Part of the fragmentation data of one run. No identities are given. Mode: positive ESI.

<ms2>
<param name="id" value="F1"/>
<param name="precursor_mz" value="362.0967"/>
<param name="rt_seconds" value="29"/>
<mass>85.0288 145.0489 191.0388</mass>
<RelativeIntensity>588 962 999</RelativeIntensity>
</ms2>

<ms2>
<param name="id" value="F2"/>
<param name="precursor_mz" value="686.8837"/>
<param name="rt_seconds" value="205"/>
<mass>119.0806 183.1484 195.0755 211.1434 230.1127 282.1804 365.2055 413.7323 572.3302 572.8301</mass>
<RelativeIntensity>540 346 277 297 999 298 404 220 546 375</RelativeIntensity>
</ms2>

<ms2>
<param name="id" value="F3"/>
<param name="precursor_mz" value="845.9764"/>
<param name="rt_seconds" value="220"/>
<mass>169.1335 171.1474 199.1435 226.1177 312.2270 592.3051 592.8073 690.3647 690.8647 845.9800</mass>
<RelativeIntensity>399 362 999 599 353 501 637 597 342 381</RelativeIntensity>
</ms2>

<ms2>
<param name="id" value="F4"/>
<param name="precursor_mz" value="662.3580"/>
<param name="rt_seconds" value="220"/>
<mass>157.0969 185.0922 263.1364 268.1282 286.1397 371.2317 381.2138 382.2151 399.2249 622.0298</mass>
<RelativeIntensity>173 298 740 999 936 205 418 159 403 206</RelativeIntensity>
</ms2>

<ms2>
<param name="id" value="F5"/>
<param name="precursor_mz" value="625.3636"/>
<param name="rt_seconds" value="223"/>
<mass>171.1478 199.1430 226.1177 443.2974 475.9928 477.9878 540.0060 558.0181 622.0286 623.0321</mass>
<RelativeIntensity>42 45 26 28 26 36 133 38 999 229</RelativeIntensity>
</ms2>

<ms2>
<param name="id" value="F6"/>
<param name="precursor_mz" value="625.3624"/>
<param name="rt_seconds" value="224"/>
<mass>199.1437 393.9700 455.9893 475.9931 477.9902 540.0053 541.0100 558.0146 622.0286 623.0326</mass>
<RelativeIntensity>24 27 25 32 52 124 23 42 999 247</RelativeIntensity>
</ms2>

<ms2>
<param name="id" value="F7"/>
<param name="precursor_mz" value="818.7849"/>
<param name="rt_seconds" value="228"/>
<mass>169.1316 171.1484 197.1280 199.1434 226.1176 312.2281 649.3300 715.0443 715.3775 752.7373</mass>
<RelativeIntensity>222 562 224 999 513 295 170 230 157 197</RelativeIntensity>
</ms2>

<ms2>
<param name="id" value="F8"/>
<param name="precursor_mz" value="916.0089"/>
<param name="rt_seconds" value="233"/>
<mass>198.1250 226.1186 307.1669 333.0610 345.1761 346.1819 355.2299 555.3146 697.3674 780.4286</mass>
<RelativeIntensity>122 381 86 98 999 163 81 75 91 117</RelativeIntensity>
</ms2>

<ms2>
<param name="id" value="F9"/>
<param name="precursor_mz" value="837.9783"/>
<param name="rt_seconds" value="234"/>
<mass>171.1488 199.1435 226.1179 244.1647 312.2267 584.3086 584.8097 682.3692 682.8691 738.9127</mass>
<RelativeIntensity>387 999 352 328 364 555 330 521 406 279</RelativeIntensity>
</ms2>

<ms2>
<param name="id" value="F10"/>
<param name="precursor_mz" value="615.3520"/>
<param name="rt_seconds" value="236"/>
<mass>70.0653 104.0517 229.0995 242.1866 263.1376 264.1412 310.2118 328.1678 399.2248 441.2512</mass>
<RelativeIntensity>56 84 65 55 999 159 54 136 59 63</RelativeIntensity>
</ms2>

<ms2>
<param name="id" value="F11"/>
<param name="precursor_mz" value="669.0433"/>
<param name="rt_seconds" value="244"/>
<mass>86.0969 199.1825 215.1386 243.1069 621.9310 622.0275 623.0297</mass>
<RelativeIntensity>120 56 272 53 57 999 140</RelativeIntensity>
</ms2>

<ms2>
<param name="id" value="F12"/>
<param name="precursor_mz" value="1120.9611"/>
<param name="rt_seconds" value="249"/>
<mass>199.1811 227.1762 426.2345 572.3319 598.3188 784.9417 785.4463 862.4754 895.9970 1120.9597</mass>
<RelativeIntensity>880 776 662 632 677 999 857 875 679 588</RelativeIntensity>
</ms2>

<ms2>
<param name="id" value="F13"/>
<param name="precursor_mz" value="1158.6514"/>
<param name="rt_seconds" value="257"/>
<mass>199.1796 215.1370 227.1736 784.9438 785.4464 862.4761 952.5349 1143.6550 1144.6547 1158.6517</mass>
<RelativeIntensity>739 639 999 641 661 507 510 908 532 617</RelativeIntensity>
</ms2>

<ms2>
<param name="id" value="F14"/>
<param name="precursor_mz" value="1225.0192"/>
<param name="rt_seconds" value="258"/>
<mass>200.1024 313.1862 409.2455 426.2705 539.3548 784.9411 785.4423 862.4793 1143.6528 1225.0184</mass>
<RelativeIntensity>535 999 270 591 286 278 274 281 305 654</RelativeIntensity>
</ms2>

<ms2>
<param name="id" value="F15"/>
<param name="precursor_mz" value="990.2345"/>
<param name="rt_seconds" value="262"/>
<mass>136.0747 215.1381 378.2042 379.2036 425.7499 426.2522 455.2719 482.2881 482.7864 781.4450</mass>
<RelativeIntensity>75 999 212 121 101 94 74 142 70 79</RelativeIntensity>
</ms2>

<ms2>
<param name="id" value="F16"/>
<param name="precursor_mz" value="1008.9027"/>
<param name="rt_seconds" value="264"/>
<mass>183.1483 197.1319 211.1452 215.1383 216.1435 280.1649 282.1801 286.1774 426.2387 496.3113</mass>
<RelativeIntensity>119 77 80 999 134 89 301 115 101 125</RelativeIntensity>
</ms2>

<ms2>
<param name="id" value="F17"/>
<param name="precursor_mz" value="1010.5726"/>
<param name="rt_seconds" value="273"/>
<mass>169.1313 197.1281 205.1170 280.1634 325.1865 396.2245 426.2345 572.3299 572.8335 862.4818</mass>
<RelativeIntensity>713 759 830 966 874 968 665 999 646 755</RelativeIntensity>
</ms2>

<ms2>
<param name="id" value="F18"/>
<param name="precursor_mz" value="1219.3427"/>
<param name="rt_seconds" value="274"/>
<mass>381.2495 409.2430 426.2342 522.3278 572.3306 784.9410 785.4473 862.4788 1143.6545 1144.6569</mass>
<RelativeIntensity>399 999 276 480 300 508 429 403 557 338</RelativeIntensity>
</ms2>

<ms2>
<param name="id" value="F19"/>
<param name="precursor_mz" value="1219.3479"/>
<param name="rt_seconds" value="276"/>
<mass>296.1612 381.2487 409.2423 410.2449 426.2344 522.3297 784.9413 862.4770 1143.6610 1144.6666</mass>
<RelativeIntensity>318 467 999 416 413 509 374 386 574 315</RelativeIntensity>
</ms2>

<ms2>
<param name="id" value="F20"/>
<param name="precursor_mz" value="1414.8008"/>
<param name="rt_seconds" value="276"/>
<mass>183.1484 185.1641 211.1422 213.1590 310.2126 354.1772 423.2962 453.2446 552.3147 1414.8024</mass>
<RelativeIntensity>507 365 465 414 999 278 617 355 382 307</RelativeIntensity>
</ms2>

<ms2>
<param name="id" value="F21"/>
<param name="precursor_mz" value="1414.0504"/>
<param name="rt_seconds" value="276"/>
<mass>183.1480 185.1635 211.1436 213.1592 310.2122 354.1762 395.3002 423.2961 453.2454 552.3151</mass>
<RelativeIntensity>562 332 491 466 999 257 313 606 323 337</RelativeIntensity>
</ms2>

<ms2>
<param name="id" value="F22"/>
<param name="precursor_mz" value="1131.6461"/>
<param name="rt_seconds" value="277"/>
<mass>183.1487 185.1641 211.1423 213.1589 310.2118 426.2342 552.3166 572.3318 572.8300 862.4766</mass>
<RelativeIntensity>974 516 748 718 999 604 551 810 503 564</RelativeIntensity>
</ms2>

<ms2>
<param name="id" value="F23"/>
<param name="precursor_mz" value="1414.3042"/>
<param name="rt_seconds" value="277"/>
<mass>183.1473 185.1647 211.1419 213.1588 226.1176 310.2126 354.1774 395.3032 423.2992 552.3126</mass>
<RelativeIntensity>618 384 485 398 265 999 280 302 560 347</RelativeIntensity>
</ms2>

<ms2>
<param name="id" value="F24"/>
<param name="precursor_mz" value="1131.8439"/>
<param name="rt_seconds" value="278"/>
<mass>183.1476 211.1423 213.1589 226.1175 280.1636 310.2109 354.1766 426.2386 572.3292 862.4807</mass>
<RelativeIntensity>698 504 460 460 550 999 385 403 708 519</RelativeIntensity>
</ms2>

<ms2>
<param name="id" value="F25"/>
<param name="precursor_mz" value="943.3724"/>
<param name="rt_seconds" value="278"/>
<mass>141.1007 205.1161 211.1415 226.1184 280.1639 300.1707 354.1770 369.1913 468.2643 572.3296</mass>
<RelativeIntensity>377 451 379 779 413 533 999 417 395 452</RelativeIntensity>
</ms2>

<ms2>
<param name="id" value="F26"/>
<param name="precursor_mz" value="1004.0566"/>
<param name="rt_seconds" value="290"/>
<mass>183.1494 198.1224 211.1428 226.1180 327.1608 345.1758 346.1801 436.2547 555.3129 780.4254</mass>
<RelativeIntensity>155 134 148 819 115 999 148 387 120 169</RelativeIntensity>
</ms2>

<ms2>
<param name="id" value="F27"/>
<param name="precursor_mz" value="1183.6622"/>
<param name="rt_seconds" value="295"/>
<mass>226.1179 323.1701 327.1638 341.1853 436.2552 438.2343 439.2359 440.2431 511.2846 1059.6115</mass>
<RelativeIntensity>231 226 67 82 139 999 174 70 96 71</RelativeIntensity>
</ms2>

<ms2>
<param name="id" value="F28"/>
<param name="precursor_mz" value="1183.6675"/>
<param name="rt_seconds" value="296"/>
<mass>198.1201 226.1167 323.1736 436.2552 438.2341 439.2389 511.2884 598.3009 601.2964 1059.6278</mass>
<RelativeIntensity>87 274 191 215 999 235 111 94 87 110</RelativeIntensity>
</ms2>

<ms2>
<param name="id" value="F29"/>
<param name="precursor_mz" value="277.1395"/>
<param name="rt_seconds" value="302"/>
<mass>105.0450 128.0611 171.0355 173.0495 201.0454 202.0489 219.0561 220.0629 277.1369</mass>
<RelativeIntensity>29 42 31 96 999 92 384 32 37</RelativeIntensity>
</ms2>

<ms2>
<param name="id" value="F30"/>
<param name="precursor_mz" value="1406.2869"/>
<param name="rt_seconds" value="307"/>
<mass>187.1071 297.1558 315.1674 410.2392 566.3327 596.3387 597.3452 862.4697 1072.6108 1073.6139</mass>
<RelativeIntensity>521 200 319 891 226 999 371 262 197 189</RelativeIntensity>
</ms2>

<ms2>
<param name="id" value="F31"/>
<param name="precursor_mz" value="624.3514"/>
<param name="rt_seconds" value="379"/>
<mass>337.2733 475.9923 477.9892 540.0059 558.0163 570.3188 622.0281</mass>
<RelativeIntensity>58 22 41 108 42 34 999</RelativeIntensity>
</ms2>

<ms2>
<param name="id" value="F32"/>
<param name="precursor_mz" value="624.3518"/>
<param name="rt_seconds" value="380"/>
<mass>393.9699 475.9919 477.9884 540.0062 558.0170 622.0286</mass>
<RelativeIntensity>20 21 39 101 30 999</RelativeIntensity>
</ms2>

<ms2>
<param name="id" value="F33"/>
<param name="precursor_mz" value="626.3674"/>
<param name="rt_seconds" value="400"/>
<mass>136.0744 154.0847 172.0960 234.0538 339.2882 340.2904 541.0085 572.3353 623.0308 624.0347</mass>
<RelativeIntensity>113 150 129 130 679 144 108 398 999 259</RelativeIntensity>
</ms2>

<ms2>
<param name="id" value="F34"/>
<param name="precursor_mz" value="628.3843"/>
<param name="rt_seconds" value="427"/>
<mass>136.0753 154.0856 234.0536 308.0871 325.2356 326.2401 341.3056 342.3099 556.3444 574.3502</mass>
<RelativeIntensity>91 102 121 60 999 222 399 96 72 208</RelativeIntensity>
</ms2>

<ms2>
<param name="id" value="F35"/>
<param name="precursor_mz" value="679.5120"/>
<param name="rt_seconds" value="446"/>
<mass>184.0723 351.2502 352.2535 353.2578</mass>
<RelativeIntensity>118 999 245 55</RelativeIntensity>
</ms2>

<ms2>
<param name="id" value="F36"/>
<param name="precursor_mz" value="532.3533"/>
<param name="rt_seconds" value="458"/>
<mass>319.1064 320.1214 375.1711 376.1755 377.1776 431.2356 432.2359 487.2964 488.2979 532.3582</mass>
<RelativeIntensity>316 59 999 313 53 537 140 222 61 92</RelativeIntensity>
</ms2>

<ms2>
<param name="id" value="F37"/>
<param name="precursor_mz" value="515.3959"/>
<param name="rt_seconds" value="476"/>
<mass>112.0281 131.0003 223.0499 231.1432 295.1920 313.2057 331.2151 350.2568 350.7589 387.2426</mass>
<RelativeIntensity>122 127 209 585 113 223 321 999 486 328</RelativeIntensity>
</ms2>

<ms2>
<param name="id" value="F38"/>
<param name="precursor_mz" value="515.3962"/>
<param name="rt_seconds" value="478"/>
<mass>112.0271 223.0491 231.1413 313.2024 331.2175 350.2571 350.7592 351.2641 387.2426 405.2524</mass>
<RelativeIntensity>187 226 637 240 302 999 561 130 297 126</RelativeIntensity>
</ms2>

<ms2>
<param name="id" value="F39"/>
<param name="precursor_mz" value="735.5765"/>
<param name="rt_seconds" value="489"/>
<mass>184.0723 185.0761 375.2242 379.2816 380.2872 381.2940 599.5168 732.5582</mass>
<RelativeIntensity>572 31 37 999 260 58 29 45</RelativeIntensity>
</ms2>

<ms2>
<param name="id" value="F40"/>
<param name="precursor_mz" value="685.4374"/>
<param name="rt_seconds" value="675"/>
<mass>685.4361</mass>
<RelativeIntensity>999</RelativeIntensity>
</ms2>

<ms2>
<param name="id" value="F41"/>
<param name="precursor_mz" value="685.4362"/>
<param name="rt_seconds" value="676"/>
<mass>685.4354</mass>
<RelativeIntensity>999</RelativeIntensity>
</ms2>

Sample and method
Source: Homo sapiens
Acquired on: maXis
Study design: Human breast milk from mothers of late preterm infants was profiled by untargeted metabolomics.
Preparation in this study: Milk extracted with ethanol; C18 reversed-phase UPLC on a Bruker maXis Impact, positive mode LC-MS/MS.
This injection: clinical group: healthy; method: C18 RP-UPLC, positive mode, Bruker maXis Impact; material: breast milk; extract: ethanol
